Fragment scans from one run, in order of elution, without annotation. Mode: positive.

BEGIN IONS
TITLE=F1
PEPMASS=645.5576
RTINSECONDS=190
86.095 160
120.082 251
126.055 115
151.087 170
186.125 115
198.133 194
260.100 120
277.200 180
295.148 172
323.155 163
354.093 115
366.225 134
392.933 115
414.778 117
432.259 144
442.746 113
445.241 120
447.999 139
504.200 113
505.615 139
518.739 134
536.332 113
573.287 122
580.353 141
607.261 113
608.294 129
609.371 115
644.012 999
END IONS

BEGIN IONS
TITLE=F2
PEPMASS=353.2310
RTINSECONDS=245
95.084 178
111.043 90
131.024 86
143.027 118
181.082 92
188.121 79
192.060 98
196.116 83
197.126 86
198.135 90
200.156 113
212.911 105
216.186 83
217.122 94
219.066 103
233.193 88
234.930 86
235.122 98
245.931 85
246.880 94
250.916 98
254.039 81
273.051 175
290.040 105
331.945 88
333.043 81
337.173 86
353.227 999
END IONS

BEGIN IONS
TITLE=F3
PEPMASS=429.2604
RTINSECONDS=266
80.946 999
186.909 555
188.871 749
193.125 430
193.920 707
206.872 402
211.148 610
221.861 555
229.192 583
262.978 555
272.875 500
284.937 458
290.905 527
310.918 444
317.093 819
317.128 527
317.218 555
329.075 402
337.109 458
343.149 430
346.916 610
350.078 541
350.392 763
375.971 527
387.843 624
405.222 555
408.933 402
411.244 541
END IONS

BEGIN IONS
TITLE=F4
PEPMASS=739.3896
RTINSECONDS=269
177.012 133
197.092 86
210.845 133
255.104 123
256.113 152
308.996 99
338.151 146
366.721 102
380.156 259
381.162 105
381.839 105
394.838 149
424.394 107
424.704 123
468.748 110
478.765 112
493.260 282
507.972 115
514.497 123
517.278 99
533.031 112
540.840 99
617.811 105
621.973 110
623.036 86
644.103 120
705.149 99
739.381 999
END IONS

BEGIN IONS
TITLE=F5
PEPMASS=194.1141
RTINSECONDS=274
82.058 99
82.877 76
90.906 109
97.066 84
107.029 84
107.047 490
107.960 74
108.055 59
118.917 78
130.934 93
132.004 76
135.046 999
136.049 288
136.932 50
149.025 103
152.065 122
160.907 69
170.914 50
182.963 67
187.027 61
188.922 103
191.067 95
END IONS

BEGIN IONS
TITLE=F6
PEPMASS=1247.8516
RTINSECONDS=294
355.264 46
373.274 99
374.279 27
426.321 51
427.327 29
431.278 999
432.281 265
433.285 39
449.288 59
632.411 33
632.915 23
817.581 29
818.588 32
839.564 451
840.567 228
841.567 68
855.529 41
856.534 21
END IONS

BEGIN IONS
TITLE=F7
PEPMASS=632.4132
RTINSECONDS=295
159.116 26
213.166 25
245.152 25
337.254 62
355.264 999
356.267 290
357.271 81
373.275 262
374.275 101
401.251 30
428.775 46
429.241 23
431.277 101
437.270 27
447.244 165
448.246 60
465.254 260
466.262 52
483.262 64
END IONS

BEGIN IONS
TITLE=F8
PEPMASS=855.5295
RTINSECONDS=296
190.093 35
251.072 36
273.186 40
292.127 30
355.261 145
356.259 31
357.278 40
427.256 42
431.279 38
443.083 38
447.240 379
448.247 196
449.249 45
465.255 514
466.254 187
467.234 51
467.264 42
483.260 100
484.264 45
565.669 38
621.290 29
642.390 40
651.402 36
656.295 39
660.327 30
757.810 39
764.288 35
855.531 999
END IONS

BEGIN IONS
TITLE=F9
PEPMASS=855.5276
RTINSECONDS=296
354.143 40
355.262 37
356.273 57
373.270 42
428.203 40
431.278 57
433.274 39
447.242 560
448.241 88
449.249 95
465.255 768
466.253 258
476.741 48
483.273 174
484.291 48
498.213 40
515.670 61
582.937 40
592.750 40
607.357 46
608.362 37
632.393 43
632.920 43
670.311 41
711.723 48
748.308 44
765.603 39
855.527 999
END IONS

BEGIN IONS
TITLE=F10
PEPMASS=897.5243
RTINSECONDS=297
80.947 72
317.216 31
355.261 176
373.286 49
431.278 137
432.283 103
434.286 30
449.286 34
450.289 41
453.255 201
454.268 64
463.659 36
465.250 48
471.276 50
489.175 39
489.235 999
490.243 211
491.232 333
492.178 42
492.229 89
545.202 32
641.354 41
662.373 32
855.526 118
856.533 63
861.550 48
862.544 44
863.527 38
END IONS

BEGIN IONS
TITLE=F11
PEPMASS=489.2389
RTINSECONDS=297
80.948 207
82.946 187
86.068 127
95.084 115
119.087 83
160.966 77
161.137 77
199.151 77
219.075 80
235.131 75
254.195 76
339.255 85
356.263 107
375.194 89
393.206 240
411.213 137
429.229 256
431.279 317
434.246 120
447.241 667
447.734 86
448.252 111
449.297 83
453.260 333
454.261 108
456.236 95
465.253 999
483.263 120
END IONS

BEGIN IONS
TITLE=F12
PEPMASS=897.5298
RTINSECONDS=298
80.948 86
82.945 50
110.065 33
120.082 37
356.275 46
431.273 143
432.277 73
444.228 43
453.252 128
456.255 34
458.930 35
465.258 91
484.790 35
489.234 999
490.235 176
491.235 147
531.162 33
532.489 38
554.131 33
560.205 44
580.312 33
625.862 45
651.905 39
688.832 34
699.353 38
792.781 36
821.193 34
857.556 42
END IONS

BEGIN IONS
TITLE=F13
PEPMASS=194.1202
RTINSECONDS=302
107.049 610
113.940 97
118.919 86
124.964 90
133.953 130
135.044 999
137.045 93
137.106 76
150.936 56
168.926 107
168.981 46
169.132 95
178.131 88
181.131 125
181.915 86
185.927 79
188.925 90
194.117 450
END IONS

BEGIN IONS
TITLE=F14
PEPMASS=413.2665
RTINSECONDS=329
84.958 999
120.088 573
140.969 626
187.037 519
211.994 692
217.026 506
229.072 466
265.141 439
270.897 999
282.963 493
297.059 346
299.226 320
320.348 799
323.871 653
333.219 439
351.082 706
351.137 506
370.885 439
372.824 533
373.023 613
393.069 293
END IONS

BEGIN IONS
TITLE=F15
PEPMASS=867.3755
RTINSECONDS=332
179.060 31
191.179 36
196.928 24
307.075 36
307.114 33
318.883 28
350.124 26
374.778 29
381.760 30
412.316 55
437.178 28
437.209 28
438.193 26
442.829 27
452.278 29
453.168 999
454.173 164
455.176 159
456.170 31
457.188 28
501.417 24
520.425 31
566.301 35
622.028 40
652.108 29
681.997 27
685.326 26
707.597 31
END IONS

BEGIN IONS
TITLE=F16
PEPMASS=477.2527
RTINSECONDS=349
82.945 286
149.131 119
201.054 128
230.022 130
250.937 130
268.944 128
275.202 147
298.937 164
344.860 130
364.058 153
365.038 114
370.074 166
379.690 142
379.751 111
398.869 125
405.992 153
413.240 289
430.768 108
431.251 627
432.207 119
432.255 314
435.253 142
436.261 136
437.199 155
449.260 999
450.255 361
467.262 244
471.268 117
END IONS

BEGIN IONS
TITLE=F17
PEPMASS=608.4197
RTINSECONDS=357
195.137 24
201.164 21
215.181 28
243.212 23
247.170 44
275.199 20
321.263 22
339.268 68
357.280 999
358.282 276
359.284 60
394.268 37
403.269 40
412.280 34
412.779 25
413.242 22
421.783 29
431.249 126
432.251 38
449.257 185
450.260 55
467.268 129
468.273 39
608.423 30
END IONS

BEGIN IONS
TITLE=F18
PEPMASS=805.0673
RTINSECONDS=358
357.279 69
415.282 999
416.286 208
417.289 25
433.293 164
434.296 36
608.419 56
608.921 46
609.423 23
END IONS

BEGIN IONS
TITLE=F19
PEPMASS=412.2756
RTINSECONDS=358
107.085 48
109.100 44
119.088 125
135.119 99
136.126 44
137.131 54
139.076 38
147.117 99
167.107 37
175.148 69
177.166 37
187.148 50
189.162 67
207.139 91
215.179 104
216.180 41
221.153 121
231.172 51
243.207 44
257.230 70
275.202 80
301.221 37
339.270 117
357.281 999
358.284 231
359.286 70
395.225 144
396.234 49
END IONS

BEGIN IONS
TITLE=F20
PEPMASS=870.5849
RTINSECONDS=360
163.160 38
216.064 101
254.034 45
277.709 39
306.277 98
337.275 999
338.280 275
346.213 43
357.272 55
411.202 124
417.239 147
429.202 56
437.256 45
438.274 46
447.177 50
460.283 399
461.279 58
461.297 65
474.244 99
475.230 95
475.784 60
478.290 717
479.211 52
479.299 257
480.299 130
480.737 52
628.398 44
654.360 37
END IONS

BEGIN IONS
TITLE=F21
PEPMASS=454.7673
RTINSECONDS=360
95.084 54
145.097 36
161.133 36
163.146 79
167.106 26
187.146 25
195.136 36
204.187 40
207.140 29
283.159 29
298.866 28
319.190 27
339.270 90
357.282 192
358.292 84
359.291 36
412.272 36
412.802 48
413.227 27
415.284 999
416.285 118
419.235 29
421.788 34
431.251 58
433.292 123
434.290 90
449.258 97
450.268 55
END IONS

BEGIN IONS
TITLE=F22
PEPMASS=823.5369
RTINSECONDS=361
244.087 44
339.296 43
357.286 68
360.854 40
428.222 56
431.267 55
433.298 38
434.186 59
449.256 117
465.250 49
467.276 118
468.264 84
550.109 45
571.161 43
618.878 51
627.393 91
628.399 60
643.747 43
655.892 51
672.737 41
678.359 58
681.371 58
682.260 46
739.977 43
758.435 42
776.049 43
783.357 41
823.539 999
END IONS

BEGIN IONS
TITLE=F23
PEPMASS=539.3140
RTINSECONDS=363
86.097 49
104.107 394
105.108 22
146.983 103
337.208 22
337.276 65
338.282 34
415.283 38
439.222 24
449.257 44
473.204 28
483.248 999
484.253 137
END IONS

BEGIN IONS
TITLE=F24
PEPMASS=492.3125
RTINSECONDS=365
97.993 59
151.003 60
177.006 66
184.073 999
189.030 102
204.986 67
243.074 64
245.018 57
254.855 60
258.047 57
292.908 64
301.258 112
315.011 57
335.150 57
357.273 111
362.905 57
371.227 59
395.220 59
397.063 66
402.167 60
413.210 102
431.256 59
433.337 107
434.286 78
437.260 107
449.248 60
450.255 88
483.775 74
END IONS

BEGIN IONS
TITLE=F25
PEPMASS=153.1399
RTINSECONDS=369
92.898 52
94.901 53
98.084 53
106.062 67
111.088 108
114.094 65
115.004 62
118.920 45
118.941 51
133.931 55
149.930 37
151.087 48
153.140 999
END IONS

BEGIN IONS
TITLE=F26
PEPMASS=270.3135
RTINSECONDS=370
80.944 48
84.960 99
97.992 105
102.128 64
104.950 114
144.998 72
150.970 103
160.886 54
161.099 83
170.917 68
186.227 207
187.226 157
204.936 72
209.960 79
222.139 50
270.315 999
END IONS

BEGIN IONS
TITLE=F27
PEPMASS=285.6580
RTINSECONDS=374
83.083 477
111.001 312
112.989 999
131.001 275
139.077 330
149.011 312
152.053 312
184.066 394
184.885 358
186.221 229
190.966 514
205.092 412
208.884 449
215.894 614
216.129 403
220.135 376
220.892 266
221.883 403
241.198 422
243.895 495
250.890 440
253.841 330
261.882 257
262.930 449
263.054 486
266.881 330
END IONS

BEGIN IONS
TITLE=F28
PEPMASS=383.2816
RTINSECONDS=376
96.996 500
97.071 793
119.094 676
131.087 441
155.064 441
166.096 529
197.040 529
201.104 602
208.169 294
213.153 690
225.959 529
241.197 602
243.173 485
246.052 573
246.902 514
253.012 367
259.883 676
259.906 749
269.119 353
285.875 764
307.868 294
312.030 617
323.132 661
323.314 749
326.350 999
341.197 632
353.195 441
END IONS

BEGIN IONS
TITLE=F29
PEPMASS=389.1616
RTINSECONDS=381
91.052 242
121.101 94
163.085 94
199.026 99
210.936 84
211.022 333
229.035 770
230.033 253
231.027 140
247.047 999
248.050 249
249.045 164
253.061 90
269.043 87
270.044 138
287.054 690
289.052 118
293.044 84
296.061 94
305.066 393
306.073 131
307.065 111
323.074 321
325.078 104
328.039 79
330.138 82
355.261 99
372.264 79
END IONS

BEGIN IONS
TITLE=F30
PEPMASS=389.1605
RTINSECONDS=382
91.038 116
91.053 171
189.954 79
196.830 77
211.024 401
212.022 79
226.076 79
227.090 83
229.034 999
230.065 61
231.038 90
245.158 105
247.046 920
248.050 254
249.042 114
251.095 83
269.058 134
279.070 107
287.056 116
288.060 61
305.060 305
307.043 77
311.175 77
323.077 419
324.087 72
325.056 88
326.223 72
387.376 88
END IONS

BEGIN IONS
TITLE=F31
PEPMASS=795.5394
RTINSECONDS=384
134.967 107
184.884 84
262.911 80
298.139 67
303.079 63
331.988 67
355.011 69
356.005 109
360.859 82
365.176 80
381.181 48
407.173 63
445.945 69
480.009 132
519.197 126
521.282 75
558.285 57
594.314 71
600.993 73
636.147 67
643.356 84
655.562 54
680.959 65
695.873 59
731.920 52
747.855 48
754.018 57
795.541 999
END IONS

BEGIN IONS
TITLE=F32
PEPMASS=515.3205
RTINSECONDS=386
85.027 50
86.092 34
138.133 42
151.156 60
178.000 37
184.074 40
185.083 50
189.975 36
196.919 33
213.058 50
214.916 63
217.049 57
229.087 44
237.105 36
238.899 52
247.087 36
258.130 35
279.160 37
286.995 40
317.087 41
333.087 60
343.231 45
343.841 44
361.261 50
362.085 33
459.245 115
482.230 65
515.318 999
END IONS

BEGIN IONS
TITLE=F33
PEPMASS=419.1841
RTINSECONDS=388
83.019 56
90.976 60
113.099 68
141.092 61
158.959 48
160.989 48
165.039 53
184.889 55
194.165 75
195.137 58
211.070 66
221.057 51
222.057 43
268.158 65
291.124 49
316.992 49
321.145 143
333.801 41
349.158 63
406.977 61
411.259 60
416.346 55
417.392 104
419.183 999
END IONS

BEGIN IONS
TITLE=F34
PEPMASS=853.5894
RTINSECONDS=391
138.908 80
144.991 80
169.098 78
242.857 92
278.028 101
282.281 76
379.133 101
410.788 76
443.983 101
470.278 89
480.054 92
483.093 82
483.246 103
490.238 76
526.286 92
526.887 126
544.877 85
550.851 87
624.118 87
652.985 126
657.623 71
667.586 76
707.397 87
742.883 76
767.965 73
796.615 101
797.065 66
853.588 999
END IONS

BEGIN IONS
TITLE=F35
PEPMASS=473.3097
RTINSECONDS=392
142.949 61
156.087 87
170.936 72
184.069 61
188.070 73
204.056 55
206.918 62
210.804 76
214.927 72
227.199 73
245.119 103
253.223 50
273.147 50
276.931 55
290.253 44
291.774 58
303.152 52
334.812 80
335.084 70
340.078 72
341.126 52
350.088 55
383.319 55
415.253 109
415.306 119
416.318 83
470.326 50
473.309 999
END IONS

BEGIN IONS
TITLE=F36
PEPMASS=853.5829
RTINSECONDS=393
86.098 53
128.958 53
184.890 52
213.117 64
223.162 61
273.102 75
282.971 62
284.854 51
294.878 64
300.807 59
343.774 49
360.329 62
378.922 61
418.684 53
458.290 61
475.268 51
493.243 49
513.786 59
515.078 77
534.371 49
602.722 55
671.194 56
671.612 73
789.495 55
793.579 61
795.596 113
814.973 64
853.584 999
END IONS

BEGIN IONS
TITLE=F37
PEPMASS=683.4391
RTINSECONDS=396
127.079 66
146.978 95
149.092 84
162.910 77
169.008 89
207.037 66
229.002 111
266.168 91
278.278 82
284.818 51
300.062 91
300.942 51
347.838 58
357.236 51
383.332 60
409.197 66
425.348 77
431.921 60
435.219 51
439.371 73
440.913 66
481.185 55
507.364 53
525.171 53
621.391 62
627.360 62
681.837 66
683.442 999
END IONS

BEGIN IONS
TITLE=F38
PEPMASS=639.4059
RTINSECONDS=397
86.096 148
163.910 86
184.077 148
250.182 118
254.900 98
284.273 121
301.212 84
320.063 91
322.942 84
332.095 84
346.266 111
353.055 86
353.273 81
368.887 113
389.027 98
413.216 121
496.355 93
501.977 79
533.118 98
546.356 113
576.086 93
580.169 71
602.134 123
619.186 148
637.100 192
637.375 79
637.545 103
639.407 999
END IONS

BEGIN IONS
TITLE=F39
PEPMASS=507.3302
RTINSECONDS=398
107.044 95
111.038 80
120.968 102
133.065 71
141.070 75
184.884 73
196.984 64
202.898 55
215.090 58
227.183 82
236.157 62
237.007 67
249.183 62
299.026 66
346.317 60
414.248 58
417.209 69
421.218 102
428.723 77
428.972 51
438.262 84
441.812 67
443.289 62
451.268 62
501.907 62
503.493 69
505.358 71
507.325 999
END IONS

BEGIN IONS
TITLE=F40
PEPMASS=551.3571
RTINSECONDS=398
81.072 71
111.116 83
128.953 81
162.904 48
181.085 57
184.076 176
184.884 77
231.059 73
279.195 71
313.311 57
323.196 77
325.240 87
351.010 99
352.932 67
354.113 69
382.286 71
401.009 63
429.198 67
437.253 48
465.250 145
493.990 67
495.185 73
551.355 999
END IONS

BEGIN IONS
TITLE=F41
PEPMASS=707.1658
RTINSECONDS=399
80.948 82
81.068 84
104.106 90
106.963 84
117.959 104
133.085 104
135.118 77
149.048 100
171.113 104
184.074 883
225.131 108
248.077 100
345.243 84
355.072 100
360.026 108
429.299 73
436.870 82
437.196 75
486.170 104
529.341 86
575.163 82
606.546 82
673.130 73
682.252 80
688.922 77
690.421 84
705.446 73
707.167 999
END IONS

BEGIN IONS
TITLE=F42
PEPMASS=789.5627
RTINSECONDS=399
104.106 82
137.096 39
184.073 999
184.892 48
185.077 117
185.172 50
189.124 63
242.847 49
264.270 41
295.059 55
310.886 45
312.867 66
315.191 79
321.229 58
324.852 38
332.847 40
378.821 40
388.092 49
397.272 92
411.184 74
411.280 42
454.266 39
495.297 45
564.636 44
689.655 52
773.463 40
786.432 61
789.564 408
END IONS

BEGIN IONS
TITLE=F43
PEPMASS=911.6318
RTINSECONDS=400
107.088 83
186.076 64
264.267 95
283.016 97
305.983 72
361.800 89
420.293 61
433.064 106
434.842 72
438.223 61
446.914 95
479.243 61
515.701 64
537.742 61
574.323 79
594.721 57
600.516 91
619.545 76
633.406 76
677.228 93
728.505 81
744.995 64
774.333 68
776.446 64
794.601 62
839.659 78
875.495 85
911.635 999
END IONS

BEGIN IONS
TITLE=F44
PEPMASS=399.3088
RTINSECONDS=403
80.945 118
115.964 66
131.977 65
149.985 65
154.925 76
163.018 75
184.074 90
184.885 76
189.020 68
191.001 75
197.058 68
198.966 83
205.049 98
252.265 183
285.959 124
298.275 488
299.276 128
308.162 60
309.002 58
317.786 65
331.817 63
334.823 58
343.222 120
377.074 58
385.294 68
393.970 76
397.149 63
399.306 999
END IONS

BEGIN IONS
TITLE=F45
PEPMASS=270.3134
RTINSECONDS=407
81.070 56
85.103 40
113.061 34
140.985 36
152.958 29
160.089 26
186.222 251
189.936 33
193.880 24
203.048 27
213.136 47
216.019 47
235.204 34
270.315 999
END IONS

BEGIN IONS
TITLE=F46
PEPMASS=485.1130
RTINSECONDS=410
90.974 163
114.066 68
163.072 93
168.073 54
184.073 68
184.887 87
193.084 81
193.989 105
194.045 56
199.012 66
222.975 72
223.063 54
240.236 174
241.240 87
282.278 70
293.133 81
299.078 62
316.197 74
348.997 118
399.791 62
424.272 93
441.312 103
447.281 54
453.254 85
466.284 54
471.329 83
483.227 112
485.110 999
END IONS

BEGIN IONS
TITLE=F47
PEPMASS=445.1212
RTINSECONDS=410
95.047 67
95.087 156
97.100 57
147.066 63
149.040 65
170.027 59
170.092 59
175.000 63
175.145 67
205.077 91
206.044 74
259.927 55
282.045 70
304.243 61
307.096 63
319.797 135
320.307 63
324.995 107
343.825 63
359.020 76
389.242 61
413.800 53
429.327 78
430.846 65
442.734 78
443.198 82
443.291 127
443.336 999
END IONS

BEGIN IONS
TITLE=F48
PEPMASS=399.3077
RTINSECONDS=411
81.070 139
85.098 130
117.956 101
121.064 202
149.988 123
157.079 101
162.910 110
163.083 117
187.152 76
189.021 166
209.077 126
231.068 92
287.090 76
290.747 97
311.293 76
315.158 105
315.185 94
316.987 99
327.790 81
333.674 88
338.341 88
362.139 76
374.106 81
380.315 103
385.318 103
396.435 101
397.387 81
399.311 999
END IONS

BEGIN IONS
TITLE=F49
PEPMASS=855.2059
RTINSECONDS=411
86.094 264
136.971 230
204.092 241
209.125 218
225.142 293
285.240 276
287.010 293
301.062 212
310.929 224
320.869 258
360.024 218
362.258 212
367.930 218
380.997 224
424.143 293
446.954 299
491.294 230
519.186 471
578.216 224
670.608 293
670.665 247
787.266 258
794.607 660
795.580 241
806.531 224
852.524 344
853.677 522
855.204 999
END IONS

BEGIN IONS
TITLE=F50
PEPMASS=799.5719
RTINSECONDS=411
128.953 28
145.109 27
159.121 35
184.074 677
200.955 44
227.180 32
239.274 26
320.249 26
337.253 74
342.815 26
353.250 29
355.263 999
356.267 253
357.267 65
373.275 117
374.272 48
377.259 31
543.837 27
553.112 32
610.164 26
610.205 33
709.539 68
710.513 33
727.524 96
728.526 50
729.543 27
745.541 58
797.082 30
END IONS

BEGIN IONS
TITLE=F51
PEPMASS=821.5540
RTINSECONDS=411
80.947 25
86.095 38
140.068 23
157.019 26
158.970 29
161.135 23
184.074 999
185.077 104
186.077 65
227.959 24
252.122 22
279.172 25
299.059 25
304.980 24
321.243 29
351.932 24
401.065 22
408.762 30
424.313 24
427.749 24
431.279 44
475.353 30
633.395 22
716.620 33
739.986 22
744.523 24
818.677 25
821.552 652
END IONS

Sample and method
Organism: Bifidobacterium longum
Acquired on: maXis
Run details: strain: Bifidobacterium longum subsp. longum 44B; material: bacterial culture; time: 72 h anaerobic incubation; medium: fecal culture medium with bile salts; method: polar C18 reverse phase, positive ESI, maXis Q-ToF; extract: methanol
Title: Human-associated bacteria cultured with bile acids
